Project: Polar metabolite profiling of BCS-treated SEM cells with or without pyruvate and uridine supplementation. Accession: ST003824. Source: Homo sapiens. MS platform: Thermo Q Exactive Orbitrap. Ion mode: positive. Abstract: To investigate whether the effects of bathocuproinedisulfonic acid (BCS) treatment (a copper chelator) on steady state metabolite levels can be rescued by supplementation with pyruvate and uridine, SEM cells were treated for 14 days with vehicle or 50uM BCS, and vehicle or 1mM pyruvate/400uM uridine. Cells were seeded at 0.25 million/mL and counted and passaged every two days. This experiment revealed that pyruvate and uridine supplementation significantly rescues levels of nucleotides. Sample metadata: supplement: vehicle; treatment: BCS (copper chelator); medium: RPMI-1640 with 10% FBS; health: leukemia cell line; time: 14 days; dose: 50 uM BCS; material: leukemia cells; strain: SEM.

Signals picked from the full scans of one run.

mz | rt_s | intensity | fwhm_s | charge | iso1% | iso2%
224.039 | 422 | 9.9e4 | 17 | - | - | -
246.074 | 422 | 5.8e4 | 50 | - | - | -
85.028 | 422 | 5.4e4 | 29 | - | - | -
380.993 | 422 | 5.3e4 | 18 | - | - | -
166.122 | 422 | 5.1e4 | 8 | - | - | -
181.028 | 424 | 4.7e5 | 32 | 1 | 7 | -
140.002 | 424 | 2.7e5 | 29 | - | - | -
232.042 | 424 | 1.7e5 | 32 | - | - | -
367.092 | 424 | 1.6e5 | 24 | - | - | -
103.039 | 424 | 1.5e5 | 26 | - | - | -
186.095 | 424 | 8.6e4 | 32 | - | - | -
157.133 | 424 | 7.9e4 | 53 | - | - | -
162.997 | 424 | 7.4e4 | 12 | - | - | -
162.008 | 424 | 6.4e4 | 47 | - | - | -
358.195 | 424 | 5.4e4 | 24 | - | - | -
309.040 | 424 | 5.0e4 | 29 | - | - | -
124.024 | 425 | 1.5e5 | 9 | - | - | -
222.055 | 425 | 1.2e5 | 26 | - | - | -
183.061 | 425 | 7.6e4 | 38 | - | - | -
142.035 | 425 | 6.9e4 | 29 | - | - | -
120.070 | 425 | 5.3e4 | 12 | - | - | -
184.144 | 425 | 5.2e4 | 6 | - | - | -
299.111 | 425 | 4.7e4 | 30 | - | - | -
180.102 | 425 | 4.1e4 | 30 | - | - | -
241.079 | 427 | 3.5e5 | 6 | - | - | -
444.377 | 427 | 1.7e5 | 129 | - | - | -
206.077 | 427 | 1.7e5 | 26 | - | - | -
204.043 | 427 | 1.6e5 | 18 | - | - | -
461.357 | 427 | 1.4e5 | 62 | - | - | -
721.501 | 427 | 1.3e5 | 82 | 1 | 55 | -
129.138 | 427 | 7.6e4 | 29 | - | - | -
457.302 | 427 | 7.4e4 | 72 | - | - | -
132.095 | 427 | 6.2e4 | 8 | - | - | -
177.088 | 427 | 4.8e4 | 6 | - | - | -
199.001 | 427 | 4.4e4 | 36 | - | - | -
234.076 | 429 | 5.1e5 | 12 | - | - | -
299.083 | 429 | 4.4e5 | 12 | 1 | 12 | -
776.959 | 429 | 2.8e5 | 9 | 1 | 40 | 26
156.072 | 429 | 2.7e5 | 6 | - | - | -
230.113 | 429 | 2.4e5 | 15 | - | - | -
413.139 | 429 | 2.1e5 | 10 | - | - | -
319.019 | 429 | 2.0e5 | 16 | - | - | -
139.119 | 429 | 1.8e5 | 9 | - | - | -
410.967 | 429 | 1.4e5 | 12 | - | - | -
227.063 | 429 | 1.3e5 | 4 | - | - | -
433.136 | 429 | 1.1e5 | 6 | - | - | -
188.070 | 429 | 1.1e5 | 7 | - | - | -
601.333 | 429 | 7.4e4 | 7 | - | - | -
806.934 | 429 | 7.3e4 | 9 | - | - | -
253.129 | 429 | 6.7e4 | 7 | - | - | -
227.102 | 429 | 6.4e4 | 10 | - | - | -
168.076 | 429 | 5.2e4 | 11 | - | - | -
89.107 | 429 | 5.0e4 | 41 | - | - | -
367.003 | 430 | 6.1e5 | 10 | - | - | -
404.959 | 430 | 5.8e5 | 7 | 1 | 16 | 12
189.087 | 430 | 5.4e5 | 10 | - | - | -
167.081 | 430 | 4.9e5 | 9 | - | - | -
231.097 | 430 | 4.5e5 | 10 | - | - | -
418.959 | 430 | 4.5e5 | 12 | - | - | -
249.107 | 430 | 4.0e5 | 6 | - | - | -
158.044 | 430 | 4.0e5 | 9 | - | - | -
157.060 | 430 | 3.4e5 | 9 | - | - | -
165.087 | 430 | 2.6e5 | 7 | - | - | -
297.068 | 430 | 2.2e5 | 9 | - | - | -
164.091 | 430 | 2.2e5 | 10 | - | - | -
101.107 | 430 | 1.9e5 | 18 | - | - | -
205.081 | 430 | 1.9e5 | 7 | - | - | -
258.108 | 430 | 1.8e5 | 9 | - | - | -
754.976 | 430 | 1.8e5 | 7 | - | - | -
213.087 | 430 | 1.8e5 | 10 | - | - | -
293.097 | 430 | 1.7e5 | 10 | - | - | -
172.060 | 430 | 1.6e5 | 10 | - | - | -
434.933 | 430 | 1.6e5 | 12 | - | - | -
221.112 | 430 | 1.5e5 | 34 | - | - | -
201.087 | 430 | 1.5e5 | 12 | - | - | -
216.097 | 430 | 1.4e5 | 9 | - | - | -
141.066 | 430 | 1.3e5 | 15 | - | - | -
415.007 | 430 | 1.2e5 | 16 | - | - | -
162.076 | 430 | 1.2e5 | 12 | - | - | -
150.058 | 430 | 1.2e5 | 15 | - | - | -
228.097 | 430 | 1.2e5 | 7 | - | - | -
280.089 | 430 | 1.1e5 | 7 | - | - | -
173.092 | 430 | 1.1e5 | 9 | - | - | -
287.086 | 430 | 1.1e5 | 9 | - | - | -
348.993 | 430 | 1.0e5 | 9 | - | - | -
486.062 | 430 | 1.0e5 | 6 | - | - | -
358.123 | 430 | 1.0e5 | 7 | - | - | -
144.065 | 430 | 9.8e4 | 18 | - | - | -
267.108 | 430 | 9.6e4 | 7 | - | - | -
279.058 | 430 | 9.1e4 | 12 | - | - | -
205.097 | 430 | 8.8e4 | 9 | - | - | -
155.081 | 430 | 8.7e4 | 20 | - | - | -
198.087 | 430 | 8.6e4 | 9 | - | - | -
184.060 | 430 | 8.5e4 | 25 | - | - | -
278.074 | 430 | 7.7e4 | 9 | - | - | -
239.066 | 430 | 7.4e4 | 12 | - | - | -
126.055 | 430 | 6.8e4 | 12 | - | - | -
146.081 | 430 | 6.7e4 | 12 | - | - | -
76.088 | 430 | 5.3e4 | 10 | - | - | -
216.122 | 430 | 5.0e4 | 12 | - | - | -
205.118 | 431 | 6.2e5 | 10 | - | - | -
182.048 | 431 | 6.1e5 | 9 | - | - | -
261.144 | 431 | 4.6e5 | 10 | 1 | 11 | -
259.092 | 431 | 4.4e5 | 13 | 1 | 15 | -
139.050 | 431 | 4.0e5 | 9 | - | - | -
276.070 | 431 | 3.0e5 | 9 | - | - | -
123.096 | 431 | 2.9e5 | 12 | - | - | -
217.081 | 431 | 2.6e5 | 9 | - | - | -
559.995 | 431 | 2.4e5 | 9 | 1 | 33 | 52
653.099 | 431 | 2.4e5 | 7 | 1 | 30 | -
274.079 | 431 | 2.4e5 | 6 | - | - | -
325.062 | 431 | 2.3e5 | 9 | - | - | -
159.185 | 431 | 1.9e5 | 89 | - | - | -
433.106 | 431 | 1.8e5 | 7 | - | - | -
176.037 | 431 | 1.5e5 | 7 | - | - | -
171.076 | 431 | 1.4e5 | 10 | - | - | -
600.073 | 431 | 1.3e5 | 6 | - | - | -
346.052 | 431 | 1.2e5 | 6 | - | - | -
371.052 | 431 | 1.1e5 | 7 | - | - | -
792.933 | 431 | 1.0e5 | 7 | - | - | -
127.050 | 431 | 1.0e5 | 10 | - | - | -
258.097 | 431 | 9.5e4 | 6 | - | - | -
149.071 | 431 | 9.5e4 | 13 | - | - | -
244.080 | 431 | 9.2e4 | 15 | - | - | -
174.076 | 431 | 9.0e4 | 10 | - | - | -
195.076 | 431 | 8.8e4 | 7 | - | - | -
273.071 | 431 | 8.8e4 | 6 | - | - | -
304.149 | 431 | 8.2e4 | 6 | - | - | -
324.038 | 431 | 7.5e4 | 6 | - | - | -
137.071 | 431 | 7.4e4 | 12 | - | - | -
154.049 | 431 | 6.9e4 | 10 | - | - | -
188.091 | 431 | 6.8e4 | 7 | - | - | -
164.055 | 431 | 5.2e4 | 6 | - | - | -
220.117 | 431 | 5.0e4 | 9 | - | - | -
310.221 | 431 | 5.0e4 | 23 | - | - | -
276.118 | 431 | 4.4e4 | 9 | - | - | -
190.107 | 433 | 5.1e5 | 12 | - | - | -
155.010 | 433 | 3.5e5 | 9 | - | - | -
187.107 | 433 | 3.3e5 | 10 | - | - | -
217.118 | 433 | 2.9e5 | 13 | - | - | -
387.101 | 433 | 2.4e5 | 7 | - | - | -
207.062 | 433 | 2.4e5 | 9 | - | - | -
538.003 | 433 | 2.1e5 | 9 | - | - | -
128.034 | 433 | 1.7e5 | 9 | - | - | -
334.159 | 433 | 1.0e5 | 7 | - | - | -
294.081 | 433 | 9.6e4 | 13 | - | - | -
389.110 | 433 | 7.5e4 | 9 | - | - | -
199.071 | 433 | 7.4e4 | 7 | - | - | -
235.153 | 433 | 6.3e4 | 144 | - | - | -
415.096 | 433 | 6.2e4 | 7 | - | - | -
175.071 | 433 | 6.0e4 | 15 | - | - | -
283.078 | 433 | 5.6e4 | 7 | - | - | -
89.071 | 433 | 5.5e4 | 60 | - | - | -
133.086 | 433 | 5.0e4 | 45 | - | - | -
168.065 | 433 | 4.2e4 | 26 | - | - | -
160.133 | 434 | 5.5e5 | 12 | 1 | 11 | -
124.087 | 434 | 3.3e5 | 25 | - | - | -
320.077 | 434 | 2.6e5 | 7 | - | - | -
83.060 | 434 | 2.6e5 | 116 | - | - | -
288.070 | 434 | 1.6e5 | 10 | - | - | -
176.992 | 434 | 1.3e5 | 7 | - | - | -
183.076 | 434 | 1.0e5 | 12 | - | - | -
129.065 | 434 | 9.3e4 | 33 | - | - | -
304.065 | 434 | 9.2e4 | 13 | - | - | -
377.164 | 434 | 8.4e4 | 37 | - | - | -
176.128 | 434 | 8.0e4 | 19 | - | - | -
368.006 | 434 | 7.7e4 | 9 | - | - | -
229.118 | 434 | 7.5e4 | 10 | - | - | -
152.128 | 434 | 7.1e4 | 69 | - | - | -
165.113 | 434 | 7.1e4 | 33 | - | - | -
178.107 | 434 | 7.0e4 | 21 | - | - | -
101.071 | 434 | 7.0e4 | 28 | - | - | -
114.055 | 434 | 6.7e4 | 9 | - | - | -
270.073 | 436 | 3.8e5 | 6 | - | - | -
116.062 | 436 | 2.6e5 | 12 | - | - | -
392.165 | 436 | 2.4e5 | 9 | - | - | -
322.075 | 436 | 1.1e5 | 16 | - | - | -
363.170 | 436 | 1.0e5 | 22 | - | - | -
506.345 | 436 | 8.8e4 | 15 | - | - | -
288.202 | 436 | 7.5e4 | 15 | - | - | -
636.035 | 436 | 7.5e4 | 7 | - | - | -
358.366 | 436 | 6.2e4 | 42 | - | - | -
152.070 | 436 | 5.8e4 | 110 | - | - | -
243.096 | 436 | 5.0e4 | 12 | - | - | -
121.087 | 437 | 1.8e5 | 13 | - | - | -
501.388 | 437 | 1.8e5 | 16 | - | - | -
152.016 | 437 | 8.0e4 | 74 | - | - | -
230.174 | 437 | 6.4e4 | 16 | - | - | -
147.047 | 437 | 6.3e4 | 7 | - | - | -
177.112 | 437 | 6.2e4 | 10 | - | - | -
279.179 | 437 | 6.1e4 | 54 | - | - | -
210.100 | 437 | 5.6e4 | 83 | - | - | -
184.180 | 437 | 5.4e4 | 69 | - | - | -
71.084 | 437 | 5.2e4 | 10 | - | - | -
343.293 | 437 | 5.0e4 | 16 | - | - | -
327.157 | 439 | 2.8e5 | 13 | - | - | -
176.091 | 439 | 2.3e5 | 12 | - | - | -
356.121 | 439 | 2.0e5 | 12 | - | - | -
154.044 | 439 | 1.8e5 | 77 | - | - | -
174.997 | 439 | 1.7e5 | 9 | - | - | -
